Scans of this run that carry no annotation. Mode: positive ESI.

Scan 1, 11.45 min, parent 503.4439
(503.4420 : 100)
(223.1428 : 14)
(501.4138 : 3)
(472.4120 : 2)
(388.3494 : 2)
(205.1952 : 2)
(371.3624 : 2)
(415.3680 : 2)
(373.2047 : 2)
(224.1477 : 2)

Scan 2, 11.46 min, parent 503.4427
(503.4440 : 100)
(223.1464 : 12)
(416.4362 : 3)
(501.4179 : 2)
(224.1495 : 2)
(457.2861 : 2)
(173.1323 : 2)
(443.4576 : 2)
(255.2365 : 2)
(225.1512 : 2)
(458.2778 : 2)
(482.4710 : 1)
(223.2736 : 1)
(470.4265 : 1)
(500.4368 : 1)
(472.4164 : 1)
(197.1137 : 1)
(500.8368 : 1)
(247.2105 : 1)
(407.7948 : 1)
(415.4328 : 1)
(461.3485 : 1)

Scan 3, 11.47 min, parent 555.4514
(555.4440 : 100)
(401.2797 : 46)
(415.2938 : 32)
(261.1197 : 23)
(275.1448 : 12)
(243.1107 : 11)
(525.3189 : 10)
(417.3249 : 10)
(299.0707 : 9)
(533.9688 : 9)
(534.4882 : 8)
(233.0746 : 7)
(261.1528 : 7)
(279.1346 : 7)
(227.0182 : 7)
(283.1717 : 7)
(552.4357 : 7)
(303.2426 : 6)
(266.9998 : 6)
(434.3014 : 6)
(402.1126 : 5)
(553.4241 : 5)

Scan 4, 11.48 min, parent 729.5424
(433.3062 : 100)
(729.5496 : 69)
(727.4131 : 31)
(434.3210 : 30)
(726.4028 : 29)
(727.4741 : 25)
(201.1661 : 19)
(726.4698 : 12)
(206.1343 : 12)
(319.2245 : 11)
(267.0808 : 11)
(685.4289 : 11)
(449.2871 : 9)
(643.5162 : 7)
(241.0349 : 7)
(341.2050 : 7)
(215.1798 : 7)
(367.2683 : 7)
(276.1646 : 7)
(331.1683 : 7)
(213.1742 : 7)
(233.1713 : 6)

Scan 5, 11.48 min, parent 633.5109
(633.5113 : 100)
(235.0902 : 18)
(631.4659 : 15)
(474.2944 : 7)
(597.4841 : 6)
(336.3222 : 6)
(617.3785 : 6)
(395.3865 : 5)
(574.4930 : 5)
(425.3499 : 5)
(507.4649 : 5)
(395.3619 : 5)
(223.1446 : 4)
(289.0044 : 3)
(629.6949 : 3)
(631.9952 : 2)
(631.5984 : 2)

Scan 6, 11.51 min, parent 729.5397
(433.3089 : 100)
(434.3078 : 53)
(726.4052 : 20)
(729.5426 : 20)
(320.2310 : 12)
(203.1352 : 11)
(727.4169 : 11)
(329.2502 : 11)
(303.2232 : 10)
(269.2292 : 8)
(711.4933 : 8)
(215.1754 : 7)
(249.0105 : 7)
(311.1775 : 7)
(199.1447 : 7)
(225.1422 : 7)
(435.3113 : 7)
(393.3100 : 6)
(653.4948 : 6)
(457.3130 : 6)
(607.3896 : 6)
(475.3481 : 6)

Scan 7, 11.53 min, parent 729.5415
(433.3095 : 100)
(729.5381 : 74)
(727.4132 : 33)
(726.4165 : 29)
(434.3072 : 26)
(727.4800 : 17)
(727.5297 : 14)
(195.0024 : 11)
(713.4912 : 10)
(727.9740 : 10)
(191.1741 : 9)
(618.4572 : 9)
(223.1699 : 9)
(255.2129 : 9)
(223.1460 : 9)
(199.1508 : 8)
(511.2977 : 8)
(656.5975 : 8)
(278.2870 : 8)
(451.2282 : 8)
(275.1028 : 8)
(701.6164 : 7)

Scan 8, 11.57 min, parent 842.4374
(842.4318 : 100)
(840.4480 : 20)
(840.6284 : 18)
(664.6281 : 14)
(547.4734 : 13)
(323.1353 : 12)
(439.3346 : 12)
(579.3525 : 11)
(244.1157 : 10)
(395.1753 : 10)
(787.5335 : 10)
(839.4353 : 10)
(460.2331 : 9)
(383.1765 : 9)
(729.3831 : 9)
(677.4561 : 9)
(592.3574 : 8)
(614.2914 : 8)
(708.3552 : 7)
(823.4252 : 7)
(607.3978 : 7)
(804.5878 : 5)

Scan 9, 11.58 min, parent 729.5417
(433.3050 : 100)
(729.5405 : 73)
(726.4025 : 46)
(727.5277 : 46)
(727.4106 : 36)
(434.3175 : 27)
(317.2127 : 20)
(711.5285 : 13)
(435.3228 : 13)
(427.2935 : 12)
(393.3209 : 11)
(611.5289 : 10)
(568.4891 : 9)
(451.3203 : 9)
(711.3600 : 9)
(666.5833 : 9)
(327.1767 : 8)
(442.3812 : 8)
(407.2610 : 8)
(671.5233 : 8)
(476.3453 : 7)
(695.4646 : 7)

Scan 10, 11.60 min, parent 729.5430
(433.3044 : 100)
(726.4098 : 36)
(434.3065 : 29)
(727.5262 : 21)
(727.4253 : 20)
(435.3105 : 14)
(317.2067 : 12)
(699.5613 : 8)
(417.3135 : 8)
(329.2424 : 7)
(233.7337 : 7)
(393.3019 : 6)
(403.3304 : 6)
(711.4975 : 6)
(209.1327 : 6)
(251.1636 : 6)
(686.4308 : 6)
(191.1501 : 6)
(233.1875 : 5)
(621.4617 : 5)
(203.1560 : 5)
(351.2325 : 5)

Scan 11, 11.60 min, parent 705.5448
(377.3203 : 100)
(378.3280 : 13)
(705.5370 : 13)
(173.0752 : 12)
(201.1254 : 10)
(355.0736 : 10)
(685.4232 : 10)
(481.3288 : 10)
(291.2057 : 9)
(194.1131 : 9)
(281.2110 : 9)
(388.1564 : 9)
(177.1257 : 9)
(545.5342 : 9)
(703.5532 : 9)
(393.3084 : 8)
(379.3380 : 8)
(333.2852 : 8)
(356.0714 : 8)
(416.0362 : 8)
(237.1615 : 7)
(301.0647 : 7)

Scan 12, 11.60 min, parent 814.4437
(814.4385 : 100)
(195.0048 : 11)
(475.0052 : 10)
(260.0548 : 10)
(374.2792 : 9)
(287.3424 : 9)
(699.4306 : 9)
(205.0865 : 9)
(251.2515 : 9)
(812.6058 : 8)
(529.3057 : 8)
(223.0877 : 8)
(313.0881 : 8)
(783.6022 : 8)
(312.0908 : 8)
(351.3069 : 7)
(351.1402 : 7)
(811.4664 : 7)
(249.0836 : 7)
(261.1097 : 7)
(777.9921 : 7)
(350.1267 : 7)

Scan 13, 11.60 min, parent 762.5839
(762.5807 : 100)
(759.5703 : 47)
(606.4762 : 29)
(650.4662 : 22)
(390.2491 : 19)
(760.5989 : 17)
(667.5118 : 16)
(758.5759 : 15)
(446.3256 : 15)
(607.4787 : 14)
(335.2159 : 14)
(706.6297 : 14)
(407.2950 : 13)
(463.3027 : 13)
(296.1715 : 13)
(435.3302 : 13)
(555.4677 : 13)
(329.2810 : 12)
(299.1610 : 12)
(331.1870 : 12)
(256.1676 : 12)
(695.6011 : 12)

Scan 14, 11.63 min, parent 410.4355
(410.4346 : 100)
(272.0764 : 8)
(408.4223 : 4)

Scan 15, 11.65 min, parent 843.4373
(843.4418 : 100)
(840.4547 : 11)
(841.4340 : 11)
(664.6524 : 10)
(364.1733 : 9)
(569.4272 : 9)
(738.6484 : 8)
(244.1092 : 8)
(726.3633 : 8)
(360.0194 : 8)
(171.0782 : 7)
(812.5665 : 7)
(311.1364 : 7)
(344.1681 : 7)
(610.3010 : 7)
(562.3933 : 7)
(841.5797 : 7)
(535.3892 : 6)
(839.6199 : 6)
(666.6477 : 6)
(384.3875 : 6)
(616.3995 : 6)

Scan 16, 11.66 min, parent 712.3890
(712.3893 : 100)
(710.3721 : 95)
(433.2210 : 19)
(350.1941 : 14)
(365.3306 : 14)
(310.3127 : 12)
(641.5069 : 12)
(355.1793 : 12)
(290.0695 : 11)
(313.1074 : 11)
(355.1012 : 11)
(710.4691 : 11)
(318.2988 : 10)
(330.2504 : 10)
(433.3083 : 10)
(380.2650 : 10)
(271.0523 : 10)
(435.2324 : 10)
(233.1853 : 9)
(690.5843 : 9)
(415.4217 : 9)
(442.2814 : 9)

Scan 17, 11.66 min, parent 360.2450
(360.2455 : 100)
(207.1313 : 63)
(183.1061 : 38)

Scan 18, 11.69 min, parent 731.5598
(433.3070 : 100)
(731.5599 : 85)
(728.4165 : 58)
(434.3090 : 45)
(729.5548 : 42)
(431.2922 : 20)
(465.8018 : 18)
(435.3214 : 16)
(319.2338 : 16)
(522.4293 : 15)
(279.1713 : 15)
(476.3700 : 15)
(318.2073 : 14)
(728.5771 : 13)
(728.5009 : 13)
(337.1658 : 13)
(261.1830 : 12)
(320.2533 : 12)
(289.1336 : 11)
(449.2059 : 11)
(394.3180 : 11)
(643.6057 : 11)

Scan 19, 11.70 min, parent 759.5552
(759.5491 : 100)
(184.0716 : 46)
(433.3113 : 46)
(349.2404 : 40)
(757.5944 : 26)
(494.3491 : 24)
(195.0023 : 20)
(185.0832 : 19)
(650.4599 : 17)
(181.1229 : 13)
(741.5331 : 12)
(378.3236 : 12)
(563.5073 : 12)
(607.4727 : 11)
(726.4129 : 10)
(479.3334 : 10)
(434.3086 : 9)
(492.3586 : 8)
(606.4725 : 8)
(208.1224 : 8)
(493.3417 : 8)
(729.5587 : 8)

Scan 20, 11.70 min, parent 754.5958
(377.3122 : 100)
(194.9981 : 37)
(754.5880 : 32)
(171.1148 : 21)
(270.1929 : 19)
(199.1130 : 18)
(310.1853 : 18)
(393.3116 : 17)
(379.3325 : 17)
(496.2732 : 17)
(588.4475 : 16)
(460.3024 : 16)
(752.5915 : 16)
(184.0726 : 15)
(603.5466 : 15)
(433.3180 : 15)
(235.1473 : 14)
(239.1384 : 14)
(221.1165 : 14)
(205.1297 : 14)
(325.2180 : 14)
(343.1858 : 14)

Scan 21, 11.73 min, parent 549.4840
(549.4866 : 100)
(299.3495 : 5)
(546.3741 : 4)
(183.1119 : 4)
(503.9889 : 4)
(428.4196 : 4)
(434.9178 : 4)
(540.4556 : 3)
(528.4703 : 3)
(531.4603 : 2)
(458.3891 : 2)
(518.4622 : 2)
(491.4417 : 1)

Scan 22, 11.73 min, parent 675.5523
(675.5533 : 100)
(673.5316 : 6)
(476.4370 : 5)
(409.3307 : 4)
(672.5585 : 4)
(238.2157 : 4)
(282.1426 : 4)
(432.2900 : 4)
(672.6342 : 3)
(347.1657 : 3)
(167.9980 : 3)
(398.1600 : 3)
(575.4299 : 3)
(263.2310 : 3)
(450.3958 : 3)
(397.1535 : 3)
(628.5159 : 3)
(483.4505 : 3)
(623.3586 : 3)
(418.3058 : 3)
(654.6025 : 3)
(602.5111 : 2)

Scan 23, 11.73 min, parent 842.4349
(842.4405 : 100)
(840.4525 : 56)
(727.3778 : 22)
(509.2720 : 19)
(209.1492 : 19)
(543.3948 : 16)
(827.4556 : 16)
(360.1677 : 16)
(379.3246 : 15)
(710.4621 : 14)
(840.6298 : 14)
(485.2906 : 13)
(230.1553 : 12)
(375.1500 : 12)
(750.5641 : 11)
(812.4397 : 11)
(293.2062 : 11)
(490.3153 : 11)
(824.6043 : 11)
(617.4996 : 11)
(640.1769 : 11)
(822.6811 : 11)

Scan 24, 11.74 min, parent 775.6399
(775.6373 : 100)
(773.5867 : 6)
(772.5848 : 3)
(341.0363 : 2)
(521.3678 : 2)
(242.1972 : 2)
(194.9999 : 2)
(223.0660 : 2)
(215.1787 : 2)
(225.0502 : 2)
(729.6274 : 2)
(716.6327 : 2)
(516.3286 : 2)
(275.1858 : 2)
(281.2466 : 2)
(742.5218 : 2)
(359.0202 : 1)
(353.2300 : 1)
(517.2649 : 1)
(704.6142 : 1)
(184.0691 : 1)
(227.1624 : 1)

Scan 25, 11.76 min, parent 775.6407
(775.6412 : 100)
(773.6054 : 5)
(299.0589 : 3)
(359.0269 : 3)
(706.6304 : 2)
(772.6050 : 2)
(351.2591 : 2)
(466.3535 : 2)
(313.1181 : 2)
(201.0454 : 2)
(711.5300 : 2)
(379.1613 : 2)
(543.4263 : 2)
(253.1993 : 2)
(376.1645 : 2)
(460.2502 : 1)
(617.5053 : 1)
(773.6705 : 1)
(312.2369 : 1)
(773.4612 : 1)
(205.1939 : 1)
(349.2361 : 1)

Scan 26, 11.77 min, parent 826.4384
(826.4395 : 100)
(282.2554 : 5)
(498.3169 : 4)
(687.5664 : 4)
(631.5288 : 4)
(809.5254 : 4)
(249.2247 : 3)
(617.5150 : 3)
(824.4336 : 3)
(712.3519 : 3)
(411.3291 : 3)
(244.1041 : 3)
(743.5034 : 3)
(760.5809 : 3)
(261.1146 : 3)
(533.2227 : 3)
(289.1031 : 3)
(782.6151 : 3)
(236.0286 : 3)
(592.2950 : 3)
(782.5651 : 3)
(559.2308 : 2)

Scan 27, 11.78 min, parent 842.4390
(842.4337 : 100)
(840.4578 : 44)
(363.2075 : 13)
(379.3169 : 13)
(183.0963 : 12)
(575.5067 : 12)
(243.1774 : 12)
(726.3956 : 11)
(228.2014 : 11)
(331.2305 : 11)
(676.5883 : 11)
(237.2212 : 10)
(824.4459 : 9)
(200.1742 : 9)
(708.3644 : 9)
(840.6805 : 9)
(323.2954 : 9)
(494.2455 : 9)
(612.3306 : 9)
(840.6431 : 9)
(839.5767 : 8)
(175.1351 : 8)

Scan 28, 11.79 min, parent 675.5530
(675.5526 : 100)
(673.5481 : 3)
(169.9883 : 1)
(363.1155 : 1)
(626.4266 : 1)
(400.2575 : 1)
(414.2309 : 1)
(672.5069 : 1)
(505.3691 : 1)
(409.3697 : 1)
(394.4122 : 1)
(413.2086 : 1)
(444.3771 : 1)
(588.4386 : 1)
(672.5507 : 1)
(378.3382 : 1)
(232.2161 : 1)
(225.1791 : 1)
(195.0993 : 1)
(349.1945 : 1)
(345.2596 : 1)
(279.1220 : 1)

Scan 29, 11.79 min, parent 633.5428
(633.5417 : 100)
(631.4760 : 7)
(265.1447 : 6)
(612.5703 : 6)
(378.1907 : 6)
(253.1485 : 6)
(179.1387 : 6)
(212.0650 : 5)
(630.4320 : 5)
(630.5913 : 5)
(631.5325 : 5)
(453.4189 : 5)
(520.2476 : 5)
(613.4286 : 4)
(267.2122 : 4)
(387.3021 : 4)
(517.3394 : 4)
(630.5091 : 4)
(296.1975 : 4)
(321.1476 : 4)
(463.3716 : 3)
(595.5547 : 3)

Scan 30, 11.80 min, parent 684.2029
(359.0276 : 100)
(341.0180 : 41)
(360.0286 : 40)
(355.0703 : 38)
(429.0870 : 32)
(239.0941 : 30)
(225.0430 : 30)
(299.0606 : 27)
(285.0100 : 22)
(361.0269 : 18)
(430.0869 : 16)
(342.0192 : 15)
(356.0678 : 14)
(418.9940 : 12)
(281.0506 : 11)
(221.0833 : 10)
(431.0885 : 9)
(343.0082 : 8)
(227.0197 : 8)
(475.0064 : 7)
(400.9826 : 7)
(300.0609 : 6)

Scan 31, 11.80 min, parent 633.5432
(633.5450 : 100)
(250.2513 : 5)
(559.6078 : 5)
(631.3991 : 4)
(631.5096 : 4)
(299.0740 : 4)
(376.3254 : 4)
(280.1762 : 3)
(341.1747 : 3)
(497.5055 : 3)
(532.4214 : 3)
(220.1063 : 3)
(351.2213 : 3)
(406.2952 : 2)
(631.4467 : 2)
(575.4786 : 2)
(631.5842 : 2)
(339.1916 : 2)
(360.0538 : 2)
(507.5305 : 2)
(188.7804 : 2)
(363.3207 : 2)

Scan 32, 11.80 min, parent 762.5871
(762.5900 : 100)
(760.5715 : 31)
(650.4625 : 27)
(433.3067 : 25)
(434.3105 : 22)
(349.2314 : 19)
(286.1497 : 18)
(759.5491 : 16)
(651.4753 : 10)
(538.3657 : 10)
(334.1315 : 9)
(474.3258 : 9)
(760.4884 : 8)
(327.2887 : 8)
(285.1420 : 8)
(517.4254 : 7)
(240.1622 : 7)
(320.1880 : 6)
(432.3030 : 6)
(520.3251 : 6)
(530.3908 : 6)
(539.3405 : 6)

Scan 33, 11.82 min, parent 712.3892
(710.3787 : 100)
(712.3952 : 90)
(237.2190 : 24)
(436.3830 : 15)
(327.1853 : 11)
(710.6249 : 11)
(709.5363 : 11)
(423.3542 : 10)
(255.2407 : 10)
(353.2816 : 9)
(441.2917 : 9)
(644.5648 : 9)
(306.1940 : 8)
(662.4988 : 8)
(439.3804 : 8)
(247.1105 : 7)
(325.2872 : 7)
(637.1810 : 7)
(523.1777 : 7)
(217.1937 : 7)
(426.3821 : 7)
(677.5195 : 7)

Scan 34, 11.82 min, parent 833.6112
(830.4636 : 100)
(833.6090 : 65)
(831.4600 : 65)
(831.5970 : 46)
(797.6094 : 29)
(829.4465 : 25)
(831.6673 : 23)
(830.6845 : 22)
(361.3233 : 20)
(511.2943 : 18)
(765.5846 : 17)
(268.0903 : 16)
(286.0977 : 16)
(661.4948 : 14)
(330.3271 : 13)
(757.4056 : 13)
(798.6099 : 13)
(376.1719 : 13)
(285.0960 : 12)
(570.4539 : 12)
(799.6518 : 12)
(807.9652 : 12)

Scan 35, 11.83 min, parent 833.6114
(833.6087 : 100)
(830.4852 : 50)
(830.4417 : 46)
(831.6358 : 40)
(831.4754 : 37)
(831.4334 : 30)
(829.4550 : 25)
(285.0955 : 22)
(267.0800 : 20)
(594.4380 : 18)
(243.8522 : 17)
(797.6180 : 16)
(742.6370 : 15)
(340.9760 : 15)
(489.0757 : 14)
(773.5874 : 14)
(507.4017 : 14)
(223.0937 : 13)
(239.1353 : 13)
(203.9933 : 13)
(281.1337 : 12)
(750.5210 : 12)

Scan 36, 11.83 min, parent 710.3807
(710.3788 : 100)
(707.5860 : 17)
(706.6119 : 9)
(311.1532 : 8)
(531.4385 : 7)
(237.2164 : 7)
(307.1649 : 7)
(708.5019 : 7)
(211.1178 : 7)
(613.4930 : 6)
(285.1281 : 6)
(217.1745 : 6)
(394.3706 : 6)
(406.3047 : 6)
(472.3739 : 6)
(672.5713 : 6)
(371.2816 : 6)
(604.4841 : 6)
(599.2015 : 6)
(493.0770 : 5)
(622.4369 : 5)
(576.9144 : 5)

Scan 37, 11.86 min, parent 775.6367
(775.6352 : 100)
(773.5810 : 31)
(773.7097 : 30)
(355.0625 : 20)
(277.2213 : 20)
(356.0662 : 17)
(181.1044 : 17)
(201.1657 : 17)
(339.2373 : 15)
(491.3154 : 14)
(333.2467 : 14)
(174.1357 : 14)
(597.4863 : 14)
(317.2075 : 13)
(471.4586 : 13)
(359.0257 : 13)
(562.3857 : 12)
(720.6335 : 11)
(299.0632 : 11)
(195.0056 : 11)
(379.2175 : 11)
(490.2301 : 11)

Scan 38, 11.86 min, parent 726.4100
(726.4054 : 100)
(692.6464 : 26)
(379.3311 : 24)
(273.2150 : 21)
(387.2200 : 21)
(348.2156 : 21)
(177.1651 : 18)
(215.1743 : 17)
(434.3011 : 17)
(447.2582 : 17)
(373.2362 : 16)
(369.3046 : 15)
(291.2148 : 15)
(199.1433 : 15)
(676.5483 : 15)
(286.2566 : 14)
(625.5020 : 14)
(194.1503 : 13)
(455.3506 : 13)
(724.3987 : 13)
(435.3357 : 13)
(507.2808 : 13)

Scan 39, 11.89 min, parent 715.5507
(715.5519 : 100)
(497.3888 : 14)
(498.4075 : 10)
(713.3961 : 9)
(309.2885 : 9)
(645.4922 : 9)
(712.3831 : 9)
(277.2904 : 8)
(219.2134 : 8)
(712.5349 : 8)
(244.0494 : 7)
(382.2042 : 7)
(405.3143 : 7)
(599.4930 : 6)
(318.2050 : 6)
(565.0912 : 6)
(683.5243 : 6)
(713.5594 : 6)
(459.2054 : 6)
(308.2896 : 6)
(616.4799 : 6)
(700.6364 : 6)

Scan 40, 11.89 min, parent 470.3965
(470.3997 : 100)
(251.1295 : 15)
(468.4608 : 15)
(427.2321 : 9)
(415.4213 : 9)
(199.9874 : 8)

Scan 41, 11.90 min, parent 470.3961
(470.4022 : 100)
(204.1019 : 28)
(325.3697 : 13)
(197.1539 : 13)
(468.4678 : 12)
(410.3891 : 11)
(241.1233 : 10)
(468.3737 : 6)

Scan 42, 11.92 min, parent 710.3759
(710.3817 : 100)
(379.3307 : 28)
(225.1490 : 23)
(671.5278 : 21)
(412.3922 : 19)
(271.2094 : 15)
(257.1456 : 15)
(399.2424 : 15)
(441.3784 : 14)
(691.6373 : 14)
(287.2452 : 14)
(479.2609 : 14)
(708.5076 : 13)
(707.6130 : 13)
(205.1031 : 13)
(377.3185 : 13)
(613.5285 : 13)
(706.5701 : 13)
(287.0120 : 12)
(708.5526 : 12)
(238.2223 : 12)
(387.2828 : 12)

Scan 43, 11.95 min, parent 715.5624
(715.5610 : 100)
(293.2096 : 25)
(713.4026 : 25)
(712.3806 : 23)
(309.2947 : 7)
(713.5613 : 6)
(294.2092 : 6)
(295.2083 : 6)
(651.4970 : 5)
(309.1732 : 5)
(349.2095 : 5)
(366.3220 : 5)
(576.5232 : 5)
(462.2005 : 5)
(282.2168 : 5)
(311.3190 : 5)
(239.0969 : 5)
(656.7042 : 4)
(614.5204 : 4)
(713.4886 : 4)
(288.1750 : 4)
(382.2959 : 4)

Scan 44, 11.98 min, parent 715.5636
(715.5580 : 100)
(293.2097 : 28)
(713.4058 : 18)
(712.4063 : 13)
(294.2100 : 6)
(545.4604 : 6)
(195.0007 : 6)
(235.1279 : 5)
(230.1268 : 5)
(551.5021 : 5)
(545.3845 : 5)
(234.2305 : 5)
(219.1853 : 5)
(253.1584 : 5)
(291.2593 : 5)
(237.1353 : 4)
(712.9548 : 4)
(681.5776 : 4)
(713.6319 : 4)
(223.1615 : 4)
(209.1536 : 4)
(189.1559 : 4)

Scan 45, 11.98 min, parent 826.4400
(826.4398 : 100)
(824.4240 : 3)
(195.0022 : 2)
(824.6448 : 2)
(765.5179 : 2)
(337.2284 : 2)
(262.2528 : 2)
(329.1350 : 2)
(766.5981 : 2)
(391.2992 : 2)
(433.3645 : 2)
(643.6086 : 2)
(517.3561 : 2)
(722.5974 : 2)
(778.5704 : 2)
(217.1017 : 1)
(285.1019 : 1)
(410.3900 : 1)
(365.3289 : 1)
(824.5825 : 1)
(465.8030 : 1)
(736.5103 : 1)

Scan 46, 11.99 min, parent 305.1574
(305.1559 : 100)
(177.1718 : 10)
(288.2800 : 9)
(184.1094 : 8)
(197.8665 : 6)
(246.2270 : 6)
(176.0937 : 4)

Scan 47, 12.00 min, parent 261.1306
(261.1325 : 100)
(173.1375 : 7)
(219.1275 : 5)
(259.1078 : 4)

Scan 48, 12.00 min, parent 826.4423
(826.4388 : 100)
(823.6201 : 2)
(824.4151 : 2)
(554.8744 : 2)
(411.3392 : 2)
(262.2268 : 2)
(426.2613 : 2)
(708.6012 : 2)
(551.2510 : 1)
(362.3358 : 1)
(397.3158 : 1)
(541.4241 : 1)
(548.2769 : 1)
(369.2195 : 1)
(486.3343 : 1)
(514.3102 : 1)
(628.6974 : 1)
(267.0948 : 1)
(714.3753 : 1)
(615.5344 : 1)
(592.2951 : 1)
(384.3205 : 1)

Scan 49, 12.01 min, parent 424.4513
(424.4459 : 100)
(352.3944 : 7)
(326.3345 : 7)
(214.2339 : 7)
(422.4791 : 7)
(299.1052 : 6)
(367.2272 : 6)
(405.4159 : 6)
(395.3982 : 5)
(379.3126 : 5)
(422.3125 : 5)
(195.0981 : 4)
(421.3205 : 3)

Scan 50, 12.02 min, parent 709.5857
(709.5831 : 100)
(427.3221 : 14)
(707.5681 : 8)
(706.6102 : 8)
(707.5084 : 8)
(591.5308 : 8)
(255.2284 : 7)
(428.3301 : 5)
(299.1987 : 4)
(488.3870 : 3)
(595.4745 : 3)
(299.0898 : 3)
(412.3639 : 3)
(397.4710 : 3)
(706.1249 : 3)
(371.2455 : 3)
(215.1740 : 3)
(604.5259 : 3)
(707.6140 : 3)
(707.2159 : 3)
(301.0591 : 3)
(363.1984 : 3)

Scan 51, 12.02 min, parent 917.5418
(639.2432 : 100)
(640.2523 : 48)
(899.5350 : 41)
(552.2333 : 37)
(900.5383 : 35)
(579.2160 : 31)
(901.5284 : 20)
(595.2545 : 20)
(551.2717 : 20)
(890.5496 : 20)
(620.2215 : 17)
(503.2477 : 17)
(310.2737 : 16)
(641.2443 : 14)
(424.2903 : 14)
(623.2275 : 13)
(642.2579 : 13)
(602.2585 : 13)
(795.6035 : 12)
(594.2515 : 11)
(450.1476 : 10)
(622.2488 : 10)

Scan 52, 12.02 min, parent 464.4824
(382.4005 : 100)
(464.4846 : 54)
(383.4087 : 27)
(462.4000 : 9)
(443.4490 : 7)
(424.4469 : 6)
(447.3060 : 4)
(406.2447 : 4)

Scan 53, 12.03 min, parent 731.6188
(731.6135 : 100)
(729.4198 : 16)
(728.4203 : 15)
(433.3079 : 13)
(729.5299 : 8)
(592.5415 : 7)
(241.0576 : 4)
(712.6633 : 4)
(246.1454 : 4)
(319.2205 : 4)
(195.0863 : 4)
(167.9980 : 3)
(711.5322 : 3)
(591.5133 : 3)
(434.3119 : 3)
(729.2408 : 3)
(609.5539 : 3)
(674.6589 : 3)
(320.2256 : 3)
(729.7386 : 3)
(422.1833 : 3)
(581.3051 : 3)

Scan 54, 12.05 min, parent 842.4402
(842.4388 : 100)
(840.4584 : 46)
(727.3748 : 7)
(592.2977 : 6)
(840.6533 : 6)
(494.2444 : 5)
(839.4918 : 5)
(839.6287 : 5)
(228.0897 : 4)
(825.4723 : 4)
(807.5751 : 4)
(248.1067 : 4)
(331.2228 : 4)
(546.2910 : 3)
(614.4733 : 3)
(822.4390 : 3)
(231.1216 : 3)
(583.2542 : 3)
(612.3160 : 3)
(840.3012 : 3)
(369.2119 : 3)
(621.3692 : 3)

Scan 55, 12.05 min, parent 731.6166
(731.6154 : 100)
(728.4194 : 26)
(729.4293 : 16)
(433.3078 : 13)
(591.5316 : 12)
(729.5353 : 10)
(436.3342 : 7)
(712.5363 : 5)
(728.5853 : 5)
(319.2301 : 5)
(563.4936 : 5)
(565.8924 : 4)
(265.2565 : 4)
(367.1075 : 4)
(497.2882 : 4)
(435.3145 : 3)
(618.5529 : 3)
(309.3102 : 3)
(630.4986 : 3)
(567.4797 : 3)
(275.2719 : 3)
(592.5337 : 3)

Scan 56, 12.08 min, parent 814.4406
(814.4387 : 100)
(195.0022 : 13)
(591.4966 : 13)
(184.0744 : 6)
(812.5963 : 4)
(811.6074 : 3)
(639.5272 : 3)
(313.2745 : 3)
(811.5416 : 3)
(812.4952 : 3)
(645.5179 : 3)
(718.4628 : 3)
(644.4943 : 3)
(575.4976 : 3)
(409.3330 : 2)
(233.1742 : 2)
(812.4384 : 2)
(651.4109 : 2)
(371.3068 : 2)
(239.2528 : 2)
(592.5029 : 2)
(385.1886 : 2)

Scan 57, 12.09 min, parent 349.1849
(349.1846 : 100)
(250.1661 : 7)
(291.2023 : 6)
(346.3443 : 5)
(306.3224 : 3)

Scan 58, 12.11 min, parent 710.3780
(710.3786 : 100)
(708.3655 : 8)
(595.4729 : 6)
(611.4631 : 5)
(233.1956 : 4)
(473.2605 : 3)
(237.2227 : 3)
(708.5134 : 3)
(708.4391 : 3)
(491.4941 : 3)
(540.8509 : 3)
(589.5068 : 3)
(381.3366 : 2)
(674.6191 : 2)
(612.5054 : 2)
(693.6312 : 2)
(308.2859 : 2)
(573.4775 : 2)
(339.2304 : 2)
(261.2137 : 2)
(294.1913 : 2)
(500.3097 : 2)

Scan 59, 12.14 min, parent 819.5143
(819.5111 : 100)
(591.4952 : 43)
(198.9707 : 28)
(817.4932 : 19)
(817.4579 : 16)
(575.5098 : 16)
(592.4938 : 13)
(537.2582 : 12)
(645.4962 : 9)
(216.9866 : 9)
(816.4427 : 9)
(648.5314 : 9)
(225.0529 : 8)
(816.5751 : 7)
(745.4700 : 7)
(353.2779 : 7)
(176.9913 : 7)
(265.2559 : 7)
(750.6530 : 7)
(560.5110 : 7)
(173.1239 : 6)
(816.5043 : 6)

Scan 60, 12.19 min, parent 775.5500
(603.5300 : 100)
(184.0717 : 40)
(631.5532 : 24)
(604.5374 : 24)
(605.5310 : 18)
(195.0030 : 18)
(575.4946 : 17)
(574.4877 : 14)
(261.2558 : 11)
(416.7736 : 10)
(633.5671 : 10)
(772.5383 : 9)
(414.2797 : 9)
(327.2932 : 9)
(601.5157 : 9)
(447.1444 : 8)
(712.2222 : 8)
(434.0363 : 8)
(597.4753 : 8)
(711.4117 : 8)
(238.9255 : 8)
(353.1311 : 8)

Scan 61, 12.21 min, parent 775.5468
(603.5313 : 100)
(604.5371 : 51)
(184.0763 : 38)
(575.5079 : 32)
(589.5099 : 27)
(543.2256 : 15)
(773.4599 : 15)
(504.2315 : 14)
(576.5461 : 14)
(311.2573 : 14)
(205.1891 : 13)
(605.5300 : 13)
(265.2477 : 13)
(632.5799 : 12)
(671.1032 : 12)
(348.0132 : 12)
(313.2714 : 12)
(578.5509 : 11)
(540.5922 : 11)
(676.5208 : 11)
(735.2655 : 11)
(299.2600 : 11)

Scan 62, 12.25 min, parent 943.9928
(943.9868 : 100)
(758.0750 : 21)
(336.1781 : 21)
(615.5229 : 19)
(575.5107 : 19)
(668.5215 : 18)
(243.2838 : 18)
(757.3336 : 16)
(432.6652 : 16)
(707.3412 : 16)
(521.4673 : 15)
(859.8683 : 15)
(922.1963 : 15)
(353.3138 : 15)
(487.1500 : 15)
(672.1005 : 15)
(695.6982 : 15)
(770.5732 : 15)
(935.2145 : 15)
(359.1534 : 15)
(574.5016 : 15)
(737.8152 : 15)

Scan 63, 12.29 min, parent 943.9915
(943.9941 : 100)
(266.9150 : 13)
(893.4423 : 10)
(250.9410 : 10)
(294.9263 : 9)
(740.7294 : 9)
(797.9057 : 8)
(917.5365 : 8)
(209.0888 : 8)
(687.2108 : 8)
(288.9380 : 8)
(705.5410 : 8)
(776.4464 : 7)
(723.7996 : 7)
(833.1124 : 7)
(767.7250 : 7)
(854.8743 : 7)
(214.9229 : 6)
(619.5729 : 6)
(881.9564 : 6)
(485.0980 : 6)
(247.9053 : 6)

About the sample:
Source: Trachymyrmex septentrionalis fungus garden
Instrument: maXis
This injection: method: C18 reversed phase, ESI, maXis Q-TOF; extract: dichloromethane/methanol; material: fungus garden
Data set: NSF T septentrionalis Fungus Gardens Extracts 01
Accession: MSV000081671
